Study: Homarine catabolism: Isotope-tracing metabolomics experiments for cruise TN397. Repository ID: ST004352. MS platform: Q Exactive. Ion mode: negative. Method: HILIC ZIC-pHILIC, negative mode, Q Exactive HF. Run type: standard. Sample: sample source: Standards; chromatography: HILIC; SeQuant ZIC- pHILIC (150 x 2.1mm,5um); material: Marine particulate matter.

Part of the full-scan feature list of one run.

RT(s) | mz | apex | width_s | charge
731 | 116.927 | 3.7e5 | 118 | -
731 | 215.074 | 1.6e5 | 17 | -
731 | 214.081 | 1.2e5 | 35 | -
731 | 68.024 | 9.2e4 | 20 | -
731 | 61.027 | 9.0e4 | 17 | -
731 | 128.009 | 5.7e4 | 11 | -
731 | 119.035 | 4.8e4 | 7 | -
732 | 194.905 | 2.1e5 | 140 | -
732 | 96.019 | 4.8e4 | 7 | -
733 | 228.070 | 5.7e4 | 23 | -
734 | 98.966 | 2.0e5 | 213 | -
734 | 130.050 | 4.4e4 | 11 | -
735 | 84.044 | 5.9e4 | 19 | -
736 | 157.011 | 6.2e4 | 159 | -
737 | 84.008 | 1.9e5 | 251 | -
737 | 226.906 | 3.6e4 | 7 | -
738 | 98.024 | 3.6e5 | 24 | -
738 | 121.051 | 3.6e5 | 96 | -
738 | 86.516 | 1.1e5 | 10 | -
739 | 167.057 | 4.2e4 | 34 | -
740 | 61.027 | 1.1e5 | 15 | -
740 | 117.928 | 5.7e4 | 45 | -
740 | 172.976 | 5.5e4 | 18 | -
740 | 114.055 | 4.3e4 | 12 | -
741 | 146.071 | 2.7e5 | 15 | -
741 | 119.024 | 2.2e5 | 32 | -
741 | 138.030 | 1.4e5 | 14 | -
741 | 119.060 | 1.4e5 | 38 | -
741 | 164.082 | 1.3e5 | 12 | -
741 | 93.045 | 7.8e4 | 62 | -
741 | 82.960 | 7.7e4 | 28 | -
741 | 143.035 | 6.9e4 | 45 | -
741 | 112.003 | 5.5e4 | 11 | -
741 | 155.035 | 5.1e4 | 7 | -
741 | 171.138 | 4.2e4 | 9 | -
742 | 159.067 | 4.7e5 | 46 | -
742 | 138.066 | 3.4e5 | 36 | -
742 | 89.013 | 2.2e5 | 42 | -
742 | 198.078 | 2.1e5 | 31 | -
742 | 190.073 | 1.8e5 | 23 | -
742 | 201.078 | 1.5e5 | 7 | -
742 | 662.103 | 1.4e5 | 10 | -
742 | 61.036 | 1.2e5 | 13 | -
742 | 72.008 | 1.0e5 | 76 | -
742 | 156.056 | 9.2e4 | 16 | -
742 | 159.030 | 6.3e4 | 30 | -
742 | 255.100 | 5.1e4 | 13 | -
742 | 93.000 | 4.5e4 | 6 | -
742 | 149.035 | 4.4e4 | 10 | -
743 | 186.078 | 3.8e5 | 31 | -
743 | 121.040 | 3.7e5 | 33 | -
743 | 149.046 | 3.2e5 | 32 | -
743 | 116.024 | 2.7e5 | 9 | -
743 | 134.071 | 2.6e5 | 24 | -
743 | 111.019 | 2.6e5 | 31 | -
743 | 187.062 | 2.6e5 | 23 | -
743 | 137.035 | 2.2e5 | 9 | -
743 | 96.008 | 2.0e5 | 24 | -
743 | 202.073 | 1.8e5 | 14 | -
743 | 135.067 | 1.5e5 | 32 | -
743 | 123.019 | 1.5e5 | 39 | -
743 | 162.078 | 1.5e5 | 6 | -
743 | 137.046 | 1.3e5 | 6 | -
743 | 210.078 | 1.3e5 | 19 | -
743 | 188.057 | 1.2e5 | 7 | -
743 | 150.030 | 1.2e5 | 15 | -
743 | 84.027 | 1.2e5 | 7 | -
743 | 151.050 | 9.8e4 | 7 | -
743 | 191.093 | 9.5e4 | 36 | -
743 | 230.105 | 9.1e4 | 31 | -
743 | 85.040 | 8.7e4 | 6 | -
743 | 115.014 | 8.2e4 | 8 | -
743 | 211.073 | 7.4e4 | 46 | -
743 | 228.070 | 7.2e4 | 19 | -
743 | 229.084 | 6.1e4 | 5 | -
743 | 108.032 | 5.8e4 | 30 | -
743 | 151.070 | 5.3e4 | 15 | -
743 | 131.043 | 4.1e4 | 6 | -
743 | 135.038 | 3.9e4 | 10 | -
744 | 210.059 | 2.0e5 | 32 | -
744 | 134.960 | 1.9e5 | 43 | -
744 | 99.008 | 4.9e4 | 7 | -
744 | 119.035 | 4.3e4 | 7 | -
745 | 61.115 | 2.6e5 | 13 | -
745 | 154.061 | 7.4e4 | 37 | -
745 | 188.094 | 6.6e4 | 27 | -
745 | 126.030 | 6.2e4 | 8 | -
747 | 214.079 | 7.2e4 | 9 | -
747 | 232.084 | 5.6e4 | 10 | -
748 | 156.943 | 7.0e4 | 67 | -
748 | 134.054 | 5.7e4 | 6 | -
748 | 146.046 | 4.3e4 | 27 | -
749 | 115.039 | 1.1e5 | 100 | -
750 | 93.033 | 3.0e5 | 406 | -
750 | 76.990 | 2.1e5 | 53 | -
750 | 152.970 | 7.4e4 | 60 | -
750 | 112.014 | 6.6e4 | 37 | -
750 | 165.041 | 4.9e4 | 19 | -
751 | 147.067 | 3.8e5 | 43 | -
751 | 177.078 | 3.0e5 | 32 | -
751 | 96.056 | 2.5e5 | 48 | -
751 | 144.056 | 2.4e5 | 33 | -
751 | 172.062 | 2.4e5 | 15 | -
751 | 189.078 | 2.3e5 | 36 | -
751 | 108.056 | 2.0e5 | 43 | -
751 | 161.046 | 1.8e5 | 31 | -
751 | 166.062 | 1.7e5 | 14 | -
751 | 120.019 | 1.6e5 | 13 | -
751 | 174.078 | 1.4e5 | 7 | -
751 | 107.037 | 1.4e5 | 38 | -
751 | 558.065 | 1.4e5 | 12 | -
751 | 184.062 | 1.3e5 | 6 | -
751 | 142.040 | 1.1e5 | 18 | -
751 | 200.094 | 1.1e5 | 6 | -
751 | 151.062 | 1.1e5 | 15 | -
751 | 61.004 | 1.1e5 | 17 | -
751 | 183.067 | 1.1e5 | 17 | -
751 | 101.034 | 9.4e4 | 28 | -
751 | 61.027 | 9.2e4 | 14 | -
751 | 169.051 | 9.1e4 | 12 | -
751 | 95.060 | 8.8e4 | 30 | -
751 | 191.057 | 8.4e4 | 16 | -
751 | 204.089 | 8.4e4 | 42 | -
751 | 193.073 | 8.1e4 | 30 | -
751 | 172.051 | 8.0e4 | 8 | -
751 | 179.057 | 7.6e4 | 19 | -
751 | 176.057 | 7.2e4 | 25 | -
751 | 196.062 | 7.1e4 | 51 | -
751 | 115.050 | 7.0e4 | 42 | -
751 | 122.071 | 5.9e4 | 31 | -
751 | 224.094 | 5.7e4 | 10 | -
751 | 239.106 | 5.5e4 | 54 | -
751 | 162.030 | 5.2e4 | 38 | -
752 | 93.008 | 4.8e5 | 43 | -
752 | 108.019 | 4.4e5 | 47 | -
752 | 97.040 | 4.3e5 | 22 | -
752 | 175.062 | 3.8e5 | 32 | -
752 | 69.008 | 3.1e5 | 42 | -
752 | 125.035 | 2.8e5 | 42 | -
752 | 67.029 | 2.7e5 | 43 | -
752 | 73.016 | 2.4e5 | 18 | -
752 | 84.019 | 2.2e5 | 41 | -
752 | 116.024 | 2.1e5 | 23 | -
752 | 137.035 | 1.8e5 | 28 | -
752 | 152.046 | 1.8e5 | 23 | -
752 | 146.035 | 1.7e5 | 40 | -
752 | 216.089 | 1.7e5 | 6 | -
752 | 98.035 | 1.7e5 | 26 | -
752 | 127.050 | 1.5e5 | 6 | -
752 | 140.046 | 1.5e5 | 33 | -
752 | 185.083 | 1.4e5 | 22 | -
752 | 161.082 | 1.4e5 | 23 | -
752 | 135.030 | 1.4e5 | 15 | -
752 | 165.077 | 1.3e5 | 34 | -
752 | 164.046 | 1.3e5 | 26 | -
752 | 94.040 | 1.2e5 | 5 | -
752 | 174.067 | 1.2e5 | 33 | -
752 | 178.062 | 1.1e5 | 18 | -
752 | 79.029 | 1.0e5 | 26 | -
752 | 158.072 | 1.0e5 | 12 | -
752 | 116.034 | 9.7e4 | 23 | -
752 | 200.057 | 8.2e4 | 20 | -
752 | 85.040 | 7.0e4 | 33 | -
752 | 123.030 | 6.2e4 | 15 | -
752 | 96.044 | 6.0e4 | 35 | -
752 | 96.019 | 5.9e4 | 19 | -
752 | 180.077 | 5.6e4 | 6 | -
752 | 112.051 | 5.2e4 | 48 | -
753 | 119.035 | 5.2e4 | 29 | -
753 | 227.057 | 4.4e4 | 9 | -
753 | 226.906 | 4.3e4 | 10 | -
754 | 134.046 | 5.7e4 | 29 | -
755 | 97.003 | 7.6e4 | 35 | -
755 | 242.105 | 6.5e4 | 7 | -
755 | 131.043 | 5.6e4 | 19 | -
755 | 176.046 | 4.9e4 | 12 | -
755 | 215.009 | 3.7e4 | 10 | -
756 | 104.024 | 1.6e5 | 18 | -
756 | 80.011 | 4.9e4 | 44 | -
756 | 99.008 | 4.6e4 | 45 | -
757 | 124.051 | 4.7e5 | 49 | -
757 | 97.040 | 4.0e5 | 19 | -
757 | 99.019 | 3.4e5 | 116 | -
757 | 173.083 | 2.4e5 | 24 | -
757 | 160.051 | 2.2e5 | 32 | -
757 | 114.019 | 2.2e5 | 42 | -
757 | 113.035 | 1.6e5 | 52 | -
757 | 110.043 | 1.5e5 | 9 | -
757 | 135.055 | 1.5e5 | 33 | -
757 | 72.992 | 1.3e5 | 40 | -
757 | 139.050 | 1.3e5 | 18 | -
757 | 158.046 | 1.2e5 | 35 | -
757 | 203.093 | 1.1e5 | 16 | -
757 | 213.089 | 9.3e4 | 11 | -
757 | 110.024 | 8.2e4 | 36 | -
757 | 177.041 | 7.9e4 | 6 | -
757 | 80.024 | 7.2e4 | 10 | -
757 | 199.073 | 6.7e4 | 22 | -
757 | 99.055 | 6.2e4 | 16 | -
757 | 137.071 | 6.1e4 | 30 | -
